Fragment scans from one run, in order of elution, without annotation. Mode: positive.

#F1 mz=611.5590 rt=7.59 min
| m/z | rel. int. |
|---|---|
| 594.5173 | 62 |
| 578.1253 | 47 |
| 576.5066 | 999 |
| 490.0574 | 43 |
| 416.0375 | 59 |
| 401.9861 | 102 |
| 400.9832 | 59 |
| 356.0710 | 730 |
| 355.0708 | 506 |
| 340.2912 | 30 |
| 338.2779 | 352 |
| 337.2745 | 249 |
| 327.9673 | 37 |
| 314.2769 | 337 |
| 313.2746 | 285 |
| 282.0521 | 136 |
| 281.0502 | 136 |
| 268.0006 | 131 |
| 266.9996 | 175 |
| 222.0859 | 90 |
| 221.0849 | 137 |
| 147.0658 | 45 |

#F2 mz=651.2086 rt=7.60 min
| m/z | rel. int. |
|---|---|
| 651.2114 | 999 |
| 460.9491 | 58 |
| 444.0093 | 34 |
| 387.9749 | 18 |
| 387.9574 | 21 |
| 386.9782 | 124 |
| 59.0641 | 205 |

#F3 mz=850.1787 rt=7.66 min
| m/z | rel. int. |
|---|---|
| 850.1842 | 999 |
| 837.6232 | 46 |
| 763.6127 | 62 |
| 762.6023 | 85 |
| 686.9864 | 49 |
| 654.9366 | 104 |
| 640.9622 | 46 |
| 594.9370 | 63 |
| 580.9543 | 49 |
| 506.9774 | 45 |
| 446.9713 | 136 |
| 432.9950 | 158 |
| 386.9705 | 305 |
| 372.9897 | 277 |
| 372.9563 | 54 |
| 359.0124 | 50 |
| 326.9672 | 136 |
| 312.9846 | 240 |
| 312.9516 | 65 |
| 254.9991 | 47 |
| 252.9853 | 87 |
| 184.0722 | 81 |

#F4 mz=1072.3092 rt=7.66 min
| m/z | rel. int. |
|---|---|
| 1072.3059 | 999 |
| 1037.2776 | 36 |
| 1037.2333 | 14 |
| 862.9894 | 12 |
| 701.4962 | 24 |
| 681.5140 | 13 |
| 665.4609 | 41 |
| 664.4590 | 66 |
| 663.4556 | 21 |
| 596.9513 | 13 |
| 519.1248 | 14 |
| 503.1080 | 35 |
| 460.9487 | 16 |
| 445.1227 | 66 |
| 429.0894 | 75 |
| 386.9796 | 14 |
| 386.9631 | 13 |
| 372.9734 | 14 |
| 371.1019 | 68 |
| 355.0710 | 101 |
| 341.0187 | 15 |
| 281.0505 | 34 |

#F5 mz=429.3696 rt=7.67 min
| m/z | rel. int. |
|---|---|
| 429.3688 | 999 |
| 411.3559 | 54 |
| 401.3352 | 20 |
| 383.3338 | 33 |
| 345.2735 | 12 |
| 289.2092 | 17 |
| 247.1668 | 29 |
| 219.1341 | 25 |
| 205.1192 | 56 |
| 191.1030 | 16 |
| 189.1047 | 9 |
| 177.0953 | 31 |
| 173.1283 | 18 |
| 166.0732 | 13 |
| 165.0905 | 300 |
| 163.1105 | 102 |
| 149.0982 | 26 |
| 137.0948 | 47 |
| 131.0842 | 11 |
| 102.1361 | 10 |
| 57.0706 | 13 |

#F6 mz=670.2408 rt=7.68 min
| m/z | rel. int. |
|---|---|
| 670.2387 | 982 |
| 535.9586 | 197 |
| 535.0703 | 600 |
| 507.0884 | 274 |
| 461.0289 | 576 |
| 447.0413 | 479 |
| 429.0922 | 264 |
| 415.0178 | 173 |
| 401.0154 | 504 |
| 400.9854 | 504 |
| 387.0457 | 143 |
| 386.9692 | 999 |
| 372.9919 | 684 |
| 372.9674 | 285 |
| 355.0760 | 137 |
| 341.0073 | 146 |
| 327.0079 | 305 |
| 326.9714 | 546 |
| 312.9889 | 180 |
| 312.9521 | 129 |
| 221.0773 | 126 |
| 207.0657 | 131 |

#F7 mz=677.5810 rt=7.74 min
| m/z | rel. int. |
|---|---|
| 677.5848 | 999 |
| 642.5434 | 17 |
| 579.5336 | 431 |
| 413.2812 | 14 |
| 407.2505 | 18 |
| 400.3289 | 14 |
| 399.3186 | 14 |
| 184.0766 | 16 |
| 59.0629 | 145 |

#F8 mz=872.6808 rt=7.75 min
| m/z | rel. int. |
|---|---|
| 872.6683 | 389 |
| 814.6320 | 999 |
| 184.0734 | 109 |

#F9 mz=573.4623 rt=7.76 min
| m/z | rel. int. |
|---|---|
| 556.4311 | 161 |
| 84.0839 | 125 |
| 59.0734 | 236 |
| 59.0632 | 999 |

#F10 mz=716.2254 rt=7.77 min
| m/z | rel. int. |
|---|---|
| 716.2260 | 999 |
| 699.1978 | 81 |
| 595.0758 | 77 |
| 521.0312 | 83 |
| 507.0511 | 143 |
| 474.9942 | 62 |
| 461.0232 | 76 |
| 460.9923 | 117 |
| 460.9507 | 120 |
| 447.0434 | 52 |
| 446.9679 | 286 |
| 432.9954 | 112 |
| 401.1005 | 47 |
| 401.0266 | 84 |
| 400.9889 | 191 |
| 386.9685 | 277 |
| 372.9925 | 154 |
| 341.0216 | 64 |
| 327.0403 | 88 |
| 327.0056 | 66 |
| 326.9638 | 117 |
| 312.9887 | 86 |

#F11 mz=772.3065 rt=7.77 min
| m/z | rel. int. |
|---|---|
| 772.3047 | 999 |
| 653.1841 | 184 |
| 653.1458 | 102 |
| 631.6266 | 89 |
| 549.0566 | 369 |
| 549.0134 | 124 |
| 534.9979 | 107 |
| 520.9622 | 143 |
| 506.9808 | 92 |
| 475.0056 | 964 |
| 461.0236 | 146 |
| 460.9878 | 213 |
| 460.9486 | 183 |
| 401.0220 | 102 |
| 400.9866 | 240 |
| 386.9672 | 171 |
| 341.0232 | 92 |
| 326.9620 | 101 |
| 312.9818 | 96 |
| 267.0198 | 108 |
| 252.9828 | 121 |
| 184.0727 | 404 |

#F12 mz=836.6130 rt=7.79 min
| m/z | rel. int. |
|---|---|
| 833.9684 | 49 |
| 777.5913 | 999 |
| 776.5961 | 73 |
| 653.5997 | 610 |
| 652.6030 | 52 |
| 631.5643 | 79 |
| 184.0735 | 75 |
| 146.9818 | 39 |

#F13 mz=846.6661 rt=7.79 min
| m/z | rel. int. |
|---|---|
| 788.6157 | 999 |
| 759.5773 | 37 |
| 184.0737 | 540 |

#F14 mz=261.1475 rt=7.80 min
| m/z | rel. int. |
|---|---|
| 219.0949 | 168 |
| 201.1073 | 179 |
| 201.0656 | 339 |
| 201.0173 | 143 |
| 160.0389 | 144 |
| 159.9954 | 159 |
| 159.0365 | 350 |
| 141.0400 | 135 |
| 141.0043 | 90 |
| 140.0071 | 89 |
| 99.9870 | 50 |
| 99.9782 | 126 |
| 98.9754 | 999 |
| 88.1114 | 71 |
| 54.9872 | 37 |

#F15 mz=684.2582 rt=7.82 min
| m/z | rel. int. |
|---|---|
| 535.0844 | 34 |
| 489.0492 | 55 |
| 429.0879 | 999 |
| 401.0183 | 31 |
| 400.9854 | 114 |
| 386.9708 | 32 |
| 355.0699 | 406 |
| 341.0166 | 661 |
| 324.9888 | 33 |
| 295.1058 | 33 |
| 281.0496 | 117 |
| 266.9971 | 106 |
| 221.0826 | 192 |
| 207.0303 | 90 |
| 147.0641 | 50 |

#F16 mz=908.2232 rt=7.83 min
| m/z | rel. int. |
|---|---|
| 908.2293 | 999 |
| 700.9767 | 24 |
| 686.9827 | 27 |
| 654.9301 | 48 |
| 640.9476 | 20 |
| 594.9384 | 39 |
| 520.9645 | 21 |
| 460.9622 | 19 |
| 446.9712 | 75 |
| 445.1158 | 70 |
| 429.0892 | 63 |
| 386.9709 | 114 |
| 372.9855 | 60 |
| 371.0995 | 110 |
| 355.0696 | 126 |
| 341.0175 | 34 |
| 326.9617 | 40 |
| 312.9853 | 76 |
| 312.9527 | 20 |
| 281.0511 | 28 |
| 267.0023 | 18 |
| 252.9796 | 30 |

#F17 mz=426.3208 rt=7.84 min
| m/z | rel. int. |
|---|---|
| 426.3187 | 999 |
| 417.3139 | 115 |
| 409.2259 | 9 |
| 374.3632 | 67 |
| 294.1968 | 22 |
| 264.2710 | 136 |
| 222.0221 | 67 |
| 184.0777 | 18 |
| 162.9460 | 226 |
| 136.9299 | 25 |
| 118.9236 | 24 |
| 100.1256 | 9 |
| 100.1101 | 22 |
| 86.0981 | 8 |
| 59.0564 | 10 |

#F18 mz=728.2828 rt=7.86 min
| m/z | rel. int. |
|---|---|
| 728.2809 | 999 |
| 668.4807 | 259 |
| 608.4596 | 46 |
| 595.1267 | 60 |
| 549.0559 | 81 |
| 535.1049 | 55 |
| 535.0842 | 119 |
| 520.9452 | 56 |
| 475.0046 | 407 |
| 463.0183 | 53 |
| 461.0238 | 524 |
| 460.9595 | 97 |
| 446.9404 | 87 |
| 401.0213 | 65 |
| 400.9858 | 310 |
| 386.9737 | 300 |
| 386.9554 | 111 |
| 372.9877 | 52 |
| 341.0219 | 53 |
| 327.0306 | 45 |
| 326.9625 | 45 |
| 267.0311 | 91 |

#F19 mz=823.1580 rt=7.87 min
| m/z | rel. int. |
|---|---|
| 810.6447 | 999 |
| 810.5884 | 246 |
| 809.6688 | 426 |
| 809.6381 | 246 |
| 777.5942 | 270 |
| 764.6046 | 400 |
| 763.5972 | 363 |
| 750.5642 | 303 |
| 702.0277 | 463 |
| 653.5843 | 334 |
| 652.6071 | 212 |
| 595.9225 | 244 |
| 581.9385 | 536 |
| 580.9578 | 422 |
| 567.9779 | 320 |
| 521.9596 | 500 |
| 520.9493 | 481 |
| 461.9545 | 371 |
| 447.9665 | 314 |
| 446.9713 | 335 |
| 387.9724 | 323 |
| 184.0736 | 674 |

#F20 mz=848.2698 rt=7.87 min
| m/z | rel. int. |
|---|---|
| 848.2681 | 999 |
| 790.6270 | 16 |
| 519.1368 | 48 |
| 503.1085 | 25 |
| 445.1199 | 250 |
| 429.0882 | 170 |
| 415.0348 | 12 |
| 371.1012 | 401 |
| 355.0695 | 355 |
| 341.0162 | 135 |
| 297.0822 | 36 |
| 281.0498 | 97 |
| 266.9974 | 50 |
| 223.0629 | 20 |
| 184.0729 | 70 |

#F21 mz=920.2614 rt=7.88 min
| m/z | rel. int. |
|---|---|
| 835.6730 | 192 |
| 835.6436 | 242 |
| 697.0421 | 212 |
| 685.0247 | 150 |
| 654.9525 | 221 |
| 654.9190 | 147 |
| 640.9628 | 116 |
| 640.9477 | 227 |
| 638.9451 | 145 |
| 594.9368 | 391 |
| 580.9590 | 319 |
| 580.9136 | 111 |
| 460.9541 | 197 |
| 402.9657 | 265 |
| 386.9724 | 699 |
| 372.9934 | 350 |
| 357.0396 | 119 |
| 328.9823 | 208 |
| 326.9653 | 999 |
| 312.9851 | 428 |
| 268.9771 | 205 |
| 252.9846 | 150 |

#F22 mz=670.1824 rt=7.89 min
| m/z | rel. int. |
|---|---|
| 670.1827 | 999 |
| 651.1426 | 12 |
| 610.0108 | 15 |
| 520.9618 | 21 |
| 489.0669 | 28 |
| 429.0871 | 332 |
| 415.0704 | 16 |
| 415.0382 | 13 |
| 400.9908 | 25 |
| 355.0695 | 164 |
| 341.0191 | 254 |
| 295.1084 | 22 |
| 281.0499 | 34 |
| 266.9960 | 38 |
| 221.0855 | 66 |
| 207.0359 | 23 |
| 147.0627 | 12 |
| 102.1279 | 13 |
| 100.1149 | 22 |

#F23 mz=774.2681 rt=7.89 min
| m/z | rel. int. |
|---|---|
| 774.2632 | 999 |
| 655.1363 | 107 |
| 633.5793 | 73 |
| 609.0634 | 56 |
| 595.0730 | 64 |
| 535.0062 | 149 |
| 521.0286 | 210 |
| 520.9565 | 35 |
| 475.0035 | 88 |
| 461.0247 | 47 |
| 460.9519 | 444 |
| 446.9698 | 319 |
| 432.9915 | 47 |
| 400.9937 | 163 |
| 386.9680 | 215 |
| 341.0217 | 35 |
| 327.0409 | 40 |
| 326.9659 | 59 |
| 312.9882 | 41 |
| 267.0016 | 31 |
| 207.0709 | 35 |
| 184.0731 | 150 |

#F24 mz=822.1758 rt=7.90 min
| m/z | rel. int. |
|---|---|
| 822.1803 | 999 |
| 809.6213 | 39 |
| 805.1538 | 37 |
| 701.0391 | 37 |
| 626.5836 | 41 |
| 613.0105 | 41 |
| 594.9375 | 47 |
| 580.9686 | 52 |
| 580.9446 | 86 |
| 566.9728 | 51 |
| 534.9771 | 35 |
| 521.0186 | 36 |
| 520.9494 | 194 |
| 506.9817 | 38 |
| 460.9537 | 59 |
| 446.9673 | 170 |
| 432.9940 | 64 |
| 386.9677 | 132 |
| 372.9835 | 55 |
| 312.9867 | 53 |
| 299.0067 | 37 |
| 184.0719 | 184 |

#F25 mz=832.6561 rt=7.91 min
| m/z | rel. int. |
|---|---|
| 832.6562 | 999 |
| 829.9475 | 17 |
| 803.1000 | 11 |
| 774.6338 | 86 |
| 773.4995 | 208 |
| 772.5497 | 11 |
| 772.4846 | 11 |
| 772.4533 | 25 |
| 691.5993 | 132 |
| 649.5135 | 168 |
| 630.6183 | 31 |
| 627.5273 | 25 |
| 612.6027 | 22 |
| 577.5090 | 12 |
| 566.9882 | 14 |
| 520.9583 | 16 |
| 446.3401 | 14 |
| 413.3153 | 18 |
| 341.0113 | 11 |
| 185.0727 | 12 |
| 184.0728 | 82 |

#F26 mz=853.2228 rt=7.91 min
| m/z | rel. int. |
|---|---|
| 853.2303 | 999 |
| 794.5553 | 101 |
| 793.5411 | 126 |
| 731.9837 | 145 |
| 493.9906 | 100 |
| 447.9692 | 177 |
| 446.9729 | 95 |
| 433.9972 | 143 |
| 432.9940 | 149 |
| 431.0877 | 99 |
| 387.9680 | 230 |
| 386.9698 | 233 |
| 374.0007 | 139 |
| 372.9882 | 189 |
| 372.1034 | 92 |
| 357.0637 | 164 |
| 313.9819 | 185 |
| 312.9914 | 260 |
| 312.9582 | 85 |
| 299.0083 | 252 |
| 240.0096 | 88 |
| 184.0726 | 258 |

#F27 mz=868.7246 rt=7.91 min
| m/z | rel. int. |
|---|---|
| 865.8871 | 63 |
| 835.5580 | 41 |
| 810.6681 | 75 |
| 810.5958 | 999 |
| 809.6233 | 82 |
| 809.5441 | 759 |
| 809.4974 | 54 |
| 808.4988 | 41 |
| 781.5753 | 67 |
| 751.5533 | 52 |
| 685.5322 | 175 |
| 577.4361 | 46 |
| 508.9623 | 54 |
| 388.9668 | 85 |
| 386.9438 | 38 |
| 358.1699 | 36 |
| 185.0782 | 32 |
| 184.0750 | 415 |

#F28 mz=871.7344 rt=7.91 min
| m/z | rel. int. |
|---|---|
| 871.7346 | 143 |
| 813.6797 | 999 |
| 813.6039 | 36 |
| 812.5604 | 275 |
| 811.6578 | 59 |
| 811.5297 | 35 |
| 788.6331 | 40 |
| 784.6125 | 73 |
| 784.5724 | 39 |
| 752.5792 | 46 |
| 688.5673 | 75 |
| 643.6022 | 57 |
| 184.0733 | 199 |

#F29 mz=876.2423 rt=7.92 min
| m/z | rel. int. |
|---|---|
| 876.2477 | 999 |
| 789.6271 | 439 |
| 788.6816 | 89 |
| 788.6074 | 201 |
| 654.9460 | 73 |
| 626.9863 | 78 |
| 594.9679 | 61 |
| 594.9308 | 228 |
| 580.9352 | 188 |
| 520.9714 | 50 |
| 460.9412 | 118 |
| 386.9685 | 321 |
| 372.9928 | 241 |
| 328.9742 | 51 |
| 326.9851 | 61 |
| 326.9635 | 200 |
| 312.9979 | 78 |
| 312.9821 | 133 |
| 270.9878 | 53 |
| 268.9767 | 65 |
| 252.9797 | 93 |
| 184.0735 | 195 |

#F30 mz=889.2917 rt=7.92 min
| m/z | rel. int. |
|---|---|
| 889.3009 | 999 |
| 830.5576 | 89 |
| 826.5517 | 45 |
| 802.6258 | 725 |
| 788.6920 | 65 |
| 788.6646 | 44 |
| 788.6252 | 289 |
| 788.5919 | 109 |
| 758.5696 | 288 |
| 710.6503 | 41 |
| 581.9626 | 206 |
| 414.0632 | 47 |
| 385.0858 | 61 |
| 327.9641 | 154 |
| 326.9744 | 63 |
| 326.9598 | 161 |
| 313.9983 | 41 |
| 312.9920 | 82 |
| 312.9724 | 55 |
| 271.0019 | 140 |
| 268.9789 | 89 |
| 184.0713 | 112 |

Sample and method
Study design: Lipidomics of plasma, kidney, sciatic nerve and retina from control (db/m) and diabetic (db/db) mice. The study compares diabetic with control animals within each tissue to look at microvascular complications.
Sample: run type: pooled QC
Dataset: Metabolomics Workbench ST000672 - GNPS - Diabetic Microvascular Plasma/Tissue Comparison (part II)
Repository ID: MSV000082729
